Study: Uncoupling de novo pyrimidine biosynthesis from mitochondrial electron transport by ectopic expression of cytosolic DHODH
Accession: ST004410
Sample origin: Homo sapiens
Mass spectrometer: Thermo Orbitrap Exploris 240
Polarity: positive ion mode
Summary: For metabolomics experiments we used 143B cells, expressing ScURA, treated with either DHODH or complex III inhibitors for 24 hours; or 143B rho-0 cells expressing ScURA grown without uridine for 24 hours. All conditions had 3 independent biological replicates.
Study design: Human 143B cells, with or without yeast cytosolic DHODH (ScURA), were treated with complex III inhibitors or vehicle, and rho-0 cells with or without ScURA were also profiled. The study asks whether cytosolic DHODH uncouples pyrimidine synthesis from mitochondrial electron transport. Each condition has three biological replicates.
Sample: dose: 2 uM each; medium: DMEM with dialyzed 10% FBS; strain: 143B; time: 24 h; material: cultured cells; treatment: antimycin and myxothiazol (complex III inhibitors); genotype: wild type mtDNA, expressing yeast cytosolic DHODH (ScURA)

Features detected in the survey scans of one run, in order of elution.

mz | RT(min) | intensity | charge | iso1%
172.152 | 1.69 | 8.0e4 | - | -
245.100 | 1.69 | 6.4e4 | - | -
250.129 | 1.69 | 6.3e4 | - | -
103.087 | 1.71 | 2.7e5 | - | -
236.073 | 1.71 | 1.0e5 | - | -
102.091 | 1.71 | 1.0e5 | - | -
475.170 | 1.71 | 8.8e4 | - | -
139.050 | 1.71 | 6.9e4 | - | -
160.076 | 1.72 | 2.1e5 | - | -
100.112 | 1.74 | 1.2e5 | - | -
173.071 | 1.74 | 8.5e4 | - | -
250.051 | 1.75 | 4.4e5 | - | -
191.082 | 1.75 | 6.0e4 | - | -
271.075 | 1.77 | 1.7e5 | - | -
167.093 | 1.77 | 1.2e5 | - | -
139.123 | 1.77 | 7.5e4 | - | -
445.165 | 1.78 | 2.3e5 | 1 | 25
423.184 | 1.78 | 8.8e4 | - | -
213.095 | 1.78 | 7.7e4 | - | -
354.036 | 1.80 | 9.8e4 | - | -
142.948 | 1.83 | 7.5e4 | - | -
110.060 | 1.85 | 1.0e5 | - | -
166.975 | 1.86 | 1.1e5 | - | -
212.090 | 1.88 | 8.2e4 | - | -
212.033 | 1.91 | 1.5e5 | - | -
362.024 | 1.91 | 6.5e4 | - | -
296.052 | 1.92 | 1.3e5 | - | -
62.982 | 1.92 | 7.6e4 | - | -
256.059 | 1.94 | 1.2e5 | - | -
182.165 | 1.94 | 7.5e4 | - | -
234.918 | 1.94 | 7.0e4 | - | -
168.946 | 1.94 | 6.0e4 | - | -
319.055 | 1.96 | 7.4e4 | - | -
194.085 | 1.97 | 7.7e5 | - | -
184.181 | 1.97 | 6.2e4 | - | -
128.954 | 2.06 | 2.6e5 | - | -
85.076 | 2.22 | 7.7e5 | - | -
74.060 | 2.22 | 5.3e5 | - | -
98.071 | 2.22 | 4.0e5 | - | -
103.087 | 2.22 | 2.1e5 | - | -
